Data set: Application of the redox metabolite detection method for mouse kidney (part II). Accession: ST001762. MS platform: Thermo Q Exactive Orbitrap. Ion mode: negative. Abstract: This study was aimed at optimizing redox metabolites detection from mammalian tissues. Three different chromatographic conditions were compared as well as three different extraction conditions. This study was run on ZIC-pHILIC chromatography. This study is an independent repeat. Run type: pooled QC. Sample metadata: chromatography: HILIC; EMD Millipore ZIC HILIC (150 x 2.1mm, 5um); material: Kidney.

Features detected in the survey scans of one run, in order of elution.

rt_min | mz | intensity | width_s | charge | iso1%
9.10 | 609.165 | 1.4e5 | 12 | - | -
9.10 | 351.035 | 1.4e5 | 7 | - | -
9.10 | 318.115 | 1.4e5 | 15 | - | -
9.10 | 279.999 | 1.1e5 | 4 | - | -
9.12 | 631.143 | 5.1e4 | 15 | - | -
9.13 | 134.047 | 2.8e5 | 19 | - | -
9.13 | 316.035 | 1.7e5 | 7 | - | -
9.13 | 283.264 | 1.6e5 | 9 | 1 | 8
9.13 | 389.004 | 1.5e5 | 6 | - | -
9.13 | 346.078 | 1.4e5 | 13 | - | -
9.13 | 321.014 | 1.4e5 | 4 | - | -
9.13 | 323.025 | 1.1e5 | 4 | - | -
9.13 | 604.163 | 1.1e5 | 12 | - | -
9.13 | 393.049 | 1.1e5 | 7 | - | -
9.15 | 273.000 | 1.1e5 | 12 | - | -
9.15 | 499.052 | 1.7e5 | 9 | - | -
9.15 | 493.053 | 1.6e5 | 15 | - | -
9.15 | 235.121 | 1.0e5 | 4 | - | -
9.15 | 356.975 | 9.9e4 | 4 | - | -
9.15 | 259.007 | 9.1e4 | 4 | - | -
9.15 | 353.096 | 8.0e4 | 4 | - | -
9.17 | 463.001 | 8.8e4 | 7 | - | -
9.17 | 351.039 | 3.9e4 | 6 | - | -
9.18 | 361.047 | 3.2e5 | 20 | - | -
9.18 | 164.000 | 2.7e5 | 19 | - | -
9.18 | 96.977 | 2.7e5 | 12 | - | -
9.18 | 311.169 | 1.6e5 | 8 | - | -
9.18 | 520.036 | 1.3e5 | 4 | - | -
9.18 | 224.083 | 1.2e5 | 4 | - | -
9.18 | 229.976 | 1.2e5 | 6 | - | -
9.18 | 393.013 | 9.8e4 | 6 | - | -
9.18 | 230.020 | 8.7e4 | 4 | - | -
9.18 | 352.083 | 8.6e4 | 6 | - | -
9.20 | 838.140 | 3.2e5 | 10 | - | -
9.20 | 79.957 | 2.6e5 | 12 | - | -
9.20 | 144.976 | 1.8e5 | 438 | - | -
9.20 | 406.009 | 1.5e5 | 12 | - | -
9.20 | 249.150 | 1.3e5 | 4 | 1 | 5
9.20 | 521.034 | 1.1e5 | 7 | 1 | 9
9.20 | 379.069 | 9.7e4 | 9 | - | -
9.20 | 250.145 | 8.3e4 | 4 | - | -
9.20 | 618.070 | 8.0e4 | 9 | - | -
9.20 | 528.106 | 7.8e4 | 4 | - | -
9.20 | 319.048 | 7.5e4 | 4 | - | -
9.20 | 251.018 | 7.2e4 | 10 | - | -
9.20 | 300.120 | 7.1e4 | 4 | - | -
9.20 | 299.032 | 6.5e4 | 4 | - | -
9.20 | 265.020 | 5.9e4 | 4 | - | -
9.22 | 456.087 | 2.8e5 | 18 | - | -
9.22 | 129.092 | 2.0e5 | 368 | - | -
9.22 | 261.149 | 1.6e5 | 14 | - | -
9.22 | 108.012 | 1.2e5 | 13 | - | -
9.22 | 343.076 | 8.6e4 | 9 | - | -
9.22 | 321.047 | 8.3e4 | 3 | - | -
9.22 | 447.023 | 6.3e4 | 4 | - | -
9.22 | 337.041 | 6.2e4 | 4 | - | -
9.22 | 282.252 | 5.4e4 | 7 | - | -
9.22 | 316.116 | 5.4e4 | 3 | - | -
9.25 | 664.109 | 3.3e5 | 12 | 1 | 20
9.25 | 469.018 | 1.2e5 | 8 | - | -
9.25 | 73.568 | 1.2e5 | 15 | - | -
9.25 | 286.978 | 8.5e4 | 8 | - | -
9.25 | 543.015 | 8.3e4 | 4 | - | -
9.25 | 318.004 | 6.7e4 | 4 | - | -
9.25 | 386.066 | 6.4e4 | 8 | - | -
9.25 | 441.180 | 6.1e4 | 4 | - | -
9.25 | 322.010 | 5.8e4 | 3 | - | -
9.25 | 341.052 | 5.0e4 | 4 | - | -
9.25 | 223.134 | 4.8e4 | 4 | - | -
9.25 | 299.100 | 4.8e4 | 6 | - | -
9.25 | 254.006 | 4.7e4 | 6 | - | -
9.25 | 310.997 | 4.6e4 | 9 | - | -
9.25 | 125.900 | 4.5e4 | 6 | - | -
9.27 | 127.051 | 2.3e5 | 16 | - | -
9.27 | 418.001 | 9.8e4 | 6 | - | -
9.27 | 304.061 | 7.0e4 | 19 | - | -
9.27 | 465.028 | 6.7e4 | 8 | - | -
9.27 | 404.014 | 6.3e4 | 4 | - | -
9.27 | 395.021 | 5.1e4 | 4 | - | -
9.27 | 223.028 | 4.4e4 | 7 | - | -
9.27 | 411.984 | 4.2e4 | 12 | - | -
9.27 | 227.071 | 4.2e4 | 4 | - | -
9.27 | 591.944 | 4.2e4 | 6 | - | -
9.27 | 529.087 | 4.0e4 | 3 | - | -
9.27 | 324.017 | 3.8e4 | 12 | - | -
9.27 | 372.087 | 3.7e4 | 4 | - | -
9.30 | 787.121 | 3.5e5 | 10 | 1 | 38
9.30 | 73.569 | 1.5e5 | 13 | - | -
9.30 | 157.087 | 1.2e5 | 105 | - | -
9.30 | 305.051 | 5.9e4 | 4 | - | -
9.30 | 558.066 | 4.6e4 | 14 | - | -
9.30 | 375.993 | 3.9e4 | 4 | - | -
9.30 | 238.128 | 3.7e4 | 4 | - | -
9.32 | 541.057 | 3.5e5 | 13 | 1 | 26
9.32 | 161.046 | 2.3e5 | 15 | - | -
9.32 | 188.056 | 2.0e5 | 12 | - | -
9.32 | 809.102 | 1.2e5 | 9 | - | -
9.32 | 337.078 | 6.3e4 | 12 | - | -
9.32 | 193.024 | 5.8e4 | 6 | - | -
9.32 | 341.052 | 5.8e4 | 4 | - | -
9.32 | 221.182 | 5.2e4 | 4 | - | -
9.32 | 366.068 | 4.7e4 | 10 | - | -
9.32 | 229.972 | 4.5e4 | 7 | - | -
9.32 | 535.026 | 4.0e4 | 7 | - | -
9.32 | 273.092 | 3.8e4 | 4 | - | -
9.34 | 684.088 | 2.0e5 | 12 | 1 | 24
9.34 | 371.083 | 1.7e5 | 13 | - | -
9.34 | 292.058 | 9.5e4 | 12 | - | -
9.35 | 167.044 | 2.0e5 | 16 | - | -
9.35 | 562.037 | 1.5e5 | 9 | 1 | 19
9.35 | 116.960 | 1.5e5 | 425 | - | -
9.35 | 356.976 | 1.1e5 | 12 | - | -
9.35 | 394.965 | 8.3e4 | 3 | - | -
9.35 | 275.125 | 4.9e4 | 9 | - | -
9.35 | 340.127 | 4.6e4 | 9 | - | -
9.35 | 478.069 | 4.4e4 | 8 | - | -
9.35 | 355.980 | 4.3e4 | 6 | - | -
9.35 | 322.078 | 4.0e4 | 4 | - | -
9.35 | 476.094 | 4.0e4 | 6 | - | -
9.37 | 130.015 | 8.7e4 | 16 | - | -
9.37 | 231.099 | 8.1e4 | 12 | - | -
9.37 | 297.973 | 6.9e4 | 13 | - | -
9.37 | 724.080 | 5.7e4 | 9 | - | -
9.37 | 265.083 | 3.9e4 | 4 | - | -
9.37 | 197.976 | 3.7e4 | 6 | - | -
9.40 | 131.046 | 2.3e5 | 19 | - | -
9.40 | 335.065 | 2.1e5 | 12 | 1 | 13
9.40 | 105.936 | 1.5e5 | 27 | - | -
9.40 | 187.109 | 1.1e5 | 10 | - | -
9.40 | 297.883 | 1.1e5 | 36 | - | -
9.40 | 125.900 | 8.5e4 | 9 | - | -
9.40 | 145.051 | 8.0e4 | 22 | - | -
9.40 | 166.023 | 7.0e4 | 93 | - | -
9.40 | 330.980 | 6.8e4 | 19 | - | -
9.40 | 269.964 | 6.3e4 | 10 | - | -
9.40 | 169.087 | 5.9e4 | 6 | - | -
9.40 | 188.104 | 5.4e4 | 10 | - | -
9.40 | 185.082 | 5.4e4 | 12 | - | -
9.40 | 143.035 | 5.3e4 | 19 | - | -
9.40 | 247.982 | 4.9e4 | 6 | - | -
9.40 | 221.182 | 4.1e4 | 6 | - | -
9.40 | 128.997 | 3.8e4 | 13 | - | -
9.42 | 154.062 | 6.6e4 | 19 | - | -
9.42 | 152.981 | 6.4e4 | 12 | - | -
9.42 | 235.122 | 5.8e4 | 7 | - | -
9.42 | 145.123 | 4.9e4 | 13 | - | -
9.42 | 142.999 | 4.7e4 | 18 | - | -
9.42 | 682.133 | 4.6e4 | 13 | - | -
9.42 | 111.020 | 4.1e4 | 12 | - | -
9.42 | 273.008 | 3.7e4 | 7 | - | -
9.45 | 254.015 | 2.0e5 | 14 | - | -
9.45 | 123.902 | 1.4e5 | 58 | - | -
9.45 | 226.997 | 1.0e5 | 15 | - | -
9.45 | 184.968 | 5.2e4 | 13 | - | -
9.45 | 236.005 | 4.7e4 | 15 | - | -
9.45 | 334.897 | 4.2e4 | 3 | - | -
9.47 | 222.915 | 1.3e5 | 9 | - | -
9.47 | 262.907 | 5.8e4 | 9 | - | -
9.47 | 276.992 | 4.6e4 | 12 | - | -
9.47 | 328.880 | 3.8e4 | 9 | - | -
9.47 | 188.940 | 2.2e5 | 13 | - | -
9.47 | 353.054 | 1.9e5 | 21 | 1 | 12
9.47 | 140.978 | 1.4e5 | 13 | - | -
9.47 | 341.109 | 8.8e4 | 9 | - | -
9.47 | 206.950 | 7.6e4 | 12 | - | -
9.47 | 174.955 | 7.1e4 | 18 | - | -
9.47 | 298.914 | 7.0e4 | 12 | - | -
9.47 | 166.957 | 4.1e4 | 9 | - | -
9.47 | 159.066 | 4.1e4 | 15 | - | -
9.47 | 294.904 | 3.9e4 | 6 | - | -
9.47 | 137.024 | 3.7e4 | 10 | - | -
9.49 | 324.094 | 2.4e5 | 15 | 1 | 15
9.50 | 156.943 | 2.5e5 | 21 | - | -
9.50 | 173.958 | 1.1e5 | 15 | - | -
9.50 | 251.052 | 1.1e5 | 19 | - | -
9.50 | 258.921 | 1.0e5 | 18 | - | -
9.50 | 204.913 | 8.4e4 | 10 | - | -
9.50 | 144.111 | 7.8e4 | 18 | - | -
9.50 | 155.108 | 7.2e4 | 76 | - | -
9.50 | 244.906 | 6.2e4 | 7 | - | -
9.50 | 328.925 | 5.8e4 | 18 | - | -
9.50 | 220.936 | 5.5e4 | 9 | - | -
9.50 | 140.966 | 5.4e4 | 13 | - | -
9.50 | 162.960 | 5.0e4 | 15 | - | -
9.50 | 138.942 | 4.6e4 | 12 | - | -
9.50 | 122.033 | 4.6e4 | 10 | - | -
9.50 | 99.045 | 4.5e4 | 50 | - | -
9.50 | 320.896 | 4.2e4 | 7 | - | -
9.50 | 106.996 | 3.7e4 | 9 | - | -
9.52 | 96.978 | 2.6e5 | 7 | - | -
9.52 | 154.947 | 1.8e5 | 16 | - | -
9.52 | 228.932 | 1.5e5 | 11 | - | -
9.52 | 232.925 | 1.2e5 | 10 | - | -
9.52 | 217.083 | 8.9e4 | 13 | - | -
9.52 | 166.029 | 5.2e4 | 6 | - | -
9.52 | 150.002 | 4.1e4 | 9 | - | -
9.52 | 379.957 | 3.9e4 | 7 | - | -
9.52 | 237.871 | 3.7e4 | 3 | - | -
9.54 | 313.985 | 7.9e4 | 12 | - | -
9.55 | 175.018 | 1.5e5 | 12 | - | -
9.55 | 344.060 | 7.8e4 | 10 | - | -
9.55 | 72.970 | 5.6e4 | 16 | - | -
9.55 | 137.036 | 5.4e4 | 10 | - | -
9.55 | 289.966 | 4.9e4 | 6 | - | -
9.55 | 160.949 | 4.5e4 | 15 | - | -
9.55 | 366.042 | 4.4e4 | 9 | - | -
9.55 | 240.871 | 4.4e4 | 9 | - | -
9.55 | 397.018 | 3.8e4 | 10 | - | -
9.55 | 153.092 | 3.8e4 | 10 | - | -
9.55 | 294.135 | 3.7e4 | 9 | - | -
9.57 | 273.992 | 2.1e5 | 12 | - | -
9.57 | 261.109 | 1.1e5 | 12 | - | -
9.57 | 307.968 | 8.2e4 | 8 | - | -
9.57 | 339.200 | 6.5e4 | 7 | - | -
9.57 | 125.900 | 6.3e4 | 12 | - | -
9.57 | 75.045 | 5.0e4 | 12 | - | -
9.57 | 235.954 | 4.4e4 | 10 | - | -
9.57 | 522.089 | 4.3e4 | 4 | - | -
9.57 | 497.163 | 4.3e4 | 9 | - | -
9.57 | 257.925 | 4.1e4 | 10 | - | -
9.57 | 193.024 | 3.9e4 | 9 | - | -
9.57 | 194.906 | 3.7e4 | 6 | - | -
9.59 | 276.932 | 5.7e4 | 16 | 1 | 7
9.59 | 373.940 | 4.0e4 | 9 | - | -
9.60 | 335.074 | 1.4e5 | 9 | - | -
9.60 | 131.035 | 1.4e5 | 18 | - | -
9.60 | 241.996 | 1.1e5 | 15 | - | -
9.60 | 293.043 | 8.4e4 | 12 | - | -
9.60 | 337.052 | 7.5e4 | 10 | - | -
9.60 | 226.018 | 6.3e4 | 13 | - | -
9.60 | 277.057 | 5.5e4 | 22 | - | -
9.60 | 249.023 | 5.2e4 | 10 | - | -
9.60 | 199.098 | 5.0e4 | 10 | - | -
9.60 | 322.134 | 4.4e4 | 12 | - | -
9.60 | 183.103 | 4.4e4 | 16 | - | -
9.60 | 401.960 | 4.2e4 | 10 | - | -
9.62 | 277.944 | 3.1e5 | 13 | - | -
9.62 | 399.038 | 5.1e4 | 12 | - | -
9.62 | 225.099 | 3.2e5 | 13 | 1 | 10
9.62 | 146.040 | 2.8e5 | 9 | - | -
9.62 | 320.011 | 2.7e5 | 12 | 1 | 15
9.62 | 78.959 | 2.1e5 | 9 | - | -
9.62 | 353.028 | 1.7e5 | 12 | 1 | 11
9.62 | 280.020 | 1.4e5 | 7 | - | -
9.62 | 146.054 | 1.1e5 | 12 | - | -
9.62 | 94.993 | 8.5e4 | 9 | - | -
9.62 | 397.989 | 7.9e4 | 12 | - | -
9.62 | 163.062 | 7.8e4 | 25 | - | -
9.62 | 188.963 | 7.5e4 | 7 | - | -
9.62 | 223.994 | 7.5e4 | 13 | - | -
9.62 | 279.233 | 6.3e4 | 4 | - | -
9.62 | 302.002 | 5.7e4 | 10 | - | -
9.62 | 353.038 | 5.6e4 | 12 | - | -
9.62 | 185.082 | 4.4e4 | 6 | - | -
9.62 | 266.005 | 4.0e4 | 9 | - | -
9.62 | 228.205 | 3.9e4 | 6 | - | -
9.64 | 528.081 | 6.5e4 | 9 | 1 | 12
9.65 | 321.131 | 3.6e5 | 15 | - | -
9.65 | 338.074 | 3.3e5 | 14 | 1 | 20
9.65 | 359.045 | 2.7e5 | 12 | - | -
9.65 | 96.977 | 2.6e5 | 9 | - | -
9.65 | 104.035 | 2.2e5 | 19 | - | -
9.65 | 129.039 | 1.6e5 | 15 | - | -
9.65 | 250.020 | 1.1e5 | 9 | - | -
9.65 | 435.079 | 9.3e4 | 15 | - | -
9.65 | 331.056 | 9.3e4 | 9 | - | -
9.65 | 327.997 | 8.4e4 | 9 | - | -
9.65 | 393.021 | 7.5e4 | 7 | - | -
9.65 | 522.063 | 6.8e4 | 8 | - | -
9.65 | 506.099 | 6.3e4 | 9 | - | -
9.65 | 170.997 | 6.0e4 | 18 | - | -
9.65 | 382.101 | 5.9e4 | 12 | - | -
9.65 | 348.024 | 5.6e4 | 6 | - | -
9.65 | 152.989 | 5.2e4 | 9 | - | -
9.65 | 406.903 | 4.8e4 | 18 | - | -
9.65 | 596.084 | 4.1e4 | 7 | - | -
9.65 | 449.055 | 3.9e4 | 7 | - | -
9.67 | 331.047 | 1.6e5 | 11 | 1 | 20
9.67 | 147.043 | 2.0e5 | 13 | - | -
9.67 | 152.060 | 1.4e5 | 12 | - | -
9.67 | 426.065 | 1.1e5 | 15 | 1 | 26
9.67 | 186.026 | 9.6e4 | 15 | - | -
9.67 | 384.088 | 8.0e4 | 8 | - | -
9.67 | 103.059 | 7.7e4 | 10 | - | -
9.67 | 330.131 | 6.5e4 | 4 | - | -
9.67 | 375.019 | 5.7e4 | 11 | - | -
9.67 | 292.067 | 5.5e4 | 12 | - | -
9.67 | 264.109 | 5.4e4 | 15 | - | -
9.67 | 200.174 | 5.0e4 | 16 | - | -
9.67 | 568.085 | 4.6e4 | 4 | - | -
9.67 | 383.072 | 4.0e4 | 7 | - | -
9.67 | 92.022 | 3.8e4 | 12 | - | -
9.67 | 415.146 | 3.7e4 | 7 | - | -
9.69 | 574.103 | 6.8e4 | 7 | - | -
9.70 | 173.009 | 3.7e5 | 40 | - | -
9.70 | 405.066 | 2.5e5 | 10 | - | -
9.70 | 202.004 | 2.5e5 | 16 | - | -
9.70 | 216.053 | 1.7e5 | 15 | - | -
9.70 | 325.185 | 1.1e5 | 39 | - | -
9.70 | 205.160 | 9.4e4 | 112 | - | -
9.70 | 171.066 | 8.0e4 | 59 | - | -
9.70 | 96.985 | 7.3e4 | 37 | - | -
9.70 | 360.056 | 5.9e4 | 13 | - | -
9.70 | 620.124 | 5.5e4 | 6 | - | -
9.70 | 75.045 | 5.4e4 | 19 | - | -
9.70 | 458.992 | 4.1e4 | 12 | - | -
9.70 | 552.120 | 3.8e4 | 6 | - | -
9.70 | 251.004 | 3.8e4 | 7 | - | -
9.72 | 560.083 | 1.2e5 | 10 | - | -
9.72 | 369.044 | 3.8e5 | 12 | - | -
9.72 | 146.051 | 2.2e5 | 15 | - | -
9.72 | 320.063 | 1.3e5 | 19 | - | -
9.72 | 451.087 | 1.3e5 | 10 | 1 | 21
9.72 | 184.002 | 1.2e5 | 16 | - | -
9.72 | 74.994 | 1.1e5 | 6 | - | -
9.72 | 388.014 | 8.8e4 | 12 | - | -
9.72 | 323.048 | 8.4e4 | 11 | - | -
9.72 | 260.089 | 8.4e4 | 10 | - | -
9.72 | 98.025 | 7.7e4 | 89 | - | -
9.72 | 130.051 | 6.9e4 | 12 | - | -
9.72 | 112.999 | 5.3e4 | 27 | - | -
9.72 | 218.067 | 4.5e4 | 13 | - | -
9.72 | 399.049 | 3.8e4 | 4 | - | -
9.74 | 427.048 | 5.8e4 | 9 | - | -
9.75 | 103.999 | 2.2e5 | 66 | - | -
9.75 | 80.965 | 1.8e5 | 669 | - | -
9.75 | 390.081 | 1.8e5 | 12 | - | -
9.75 | 429.105 | 1.3e5 | 10 | - | -
9.75 | 394.966 | 8.7e4 | 8 | - | -
9.75 | 318.023 | 8.4e4 | 7 | - | -
9.75 | 185.155 | 7.6e4 | 58 | - | -
9.75 | 88.988 | 7.4e4 | 15 | - | -
9.75 | 308.062 | 7.3e4 | 12 | - | -
9.75 | 361.102 | 6.3e4 | 8 | - | -
9.75 | 137.941 | 6.2e4 | 27 | - | -
9.75 | 237.034 | 4.3e4 | 4 | - | -
9.75 | 247.093 | 3.9e4 | 10 | - | -
9.75 | 213.143 | 3.7e4 | 6 | - | -
9.76 | 329.112 | 5.9e4 | 9 | - | -
9.77 | 115.040 | 2.1e5 | 170 | - | -
9.77 | 505.049 | 1.9e5 | 12 | - | -
9.77 | 295.885 | 1.4e5 | 16 | - | -
9.77 | 107.934 | 9.1e4 | 71 | - | -
9.77 | 161.009 | 8.3e4 | 74 | - | -
9.77 | 156.030 | 8.0e4 | 15 | - | -
9.77 | 351.094 | 7.8e4 | 10 | 1 | 29
9.77 | 270.006 | 7.8e4 | 12 | - | -
9.77 | 276.023 | 7.3e4 | 15 | - | -
9.77 | 162.041 | 6.5e4 | 9 | - | -
9.77 | 224.023 | 6.4e4 | 7 | - | -
9.77 | 133.014 | 6.2e4 | 24 | - | -
9.77 | 285.082 | 5.2e4 | 10 | - | -
9.77 | 141.092 | 5.0e4 | 68 | - | -
9.77 | 103.040 | 4.2e4 | 69 | - | -
9.77 | 227.072 | 4.2e4 | 6 | - | -
9.77 | 116.983 | 4.2e4 | 7 | - | -
9.77 | 389.013 | 4.1e4 | 7 | - | -
9.77 | 370.047 | 4.0e4 | 16 | - | -
9.79 | 161.046 | 2.1e5 | 18 | - | -
9.79 | 397.115 | 1.1e5 | 10 | 1 | 17
9.79 | 127.999 | 8.7e4 | 55 | - | -
9.79 | 133.027 | 8.5e4 | 15 | - | -
9.79 | 580.048 | 6.1e4 | 16 | 1 | 40
9.79 | 391.050 | 6.0e4 | 9 | - | -
9.79 | 283.105 | 4.8e4 | 10 | - | -
9.79 | 127.040 | 4.7e4 | 10 | - | -
9.79 | 122.025 | 4.7e4 | 22 | - | -
9.79 | 317.031 | 4.1e4 | 4 | - | -
9.79 | 339.013 | 4.0e4 | 6 | - | -
9.79 | 252.004 | 3.8e4 | 10 | - | -
9.79 | 130.015 | 3.8e4 | 6 | - | -
9.79 | 278.052 | 3.7e4 | 7 | - | -
9.81 | 506.055 | 5.1e4 | 12 | - | -
9.82 | 369.068 | 1.9e5 | 11 | 1 | 14
9.82 | 116.047 | 1.7e5 | 15 | - | -
9.82 | 423.030 | 1.6e5 | 12 | - | -
9.82 | 137.041 | 1.4e5 | 15 | - | -
9.82 | 167.035 | 6.2e4 | 10 | - | -
9.82 | 113.061 | 6.1e4 | 6 | - | -
9.82 | 251.525 | 6.0e4 | 4 | - | -
9.82 | 95.962 | 6.0e4 | 10 | - | -
9.82 | 157.051 | 4.7e4 | 7 | - | -
9.82 | 492.027 | 4.0e4 | 15 | - | -
9.84 | 448.029 | 4.2e4 | 6 | - | -
9.84 | 320.357 | 3.7e5 | 12 | 3 | 43
9.84 | 88.040 | 3.0e5 | 13 | - | -
9.84 | 525.037 | 1.5e5 | 13 | 1 | 21
9.84 | 160.062 | 1.3e5 | 16 | - | -
9.84 | 337.078 | 1.2e5 | 9 | - | -
9.84 | 152.012 | 1.1e5 | 13 | - | -
9.84 | 386.063 | 1.0e5 | 10 | - | -
9.84 | 324.058 | 6.3e4 | 12 | - | -
9.84 | 241.145 | 4.8e4 | 22 | - | -
9.84 | 117.056 | 4.7e4 | 6 | - | -
9.84 | 172.970 | 4.4e4 | 6 | - | -
9.84 | 365.557 | 4.0e4 | 7 | - | -
9.84 | 128.997 | 3.8e4 | 31 | - | -
9.87 | 205.961 | 2.8e5 | 16 | - | -
9.87 | 114.020 | 1.8e5 | 15 | - | -
9.87 | 122.985 | 1.5e5 | 15 | - | -
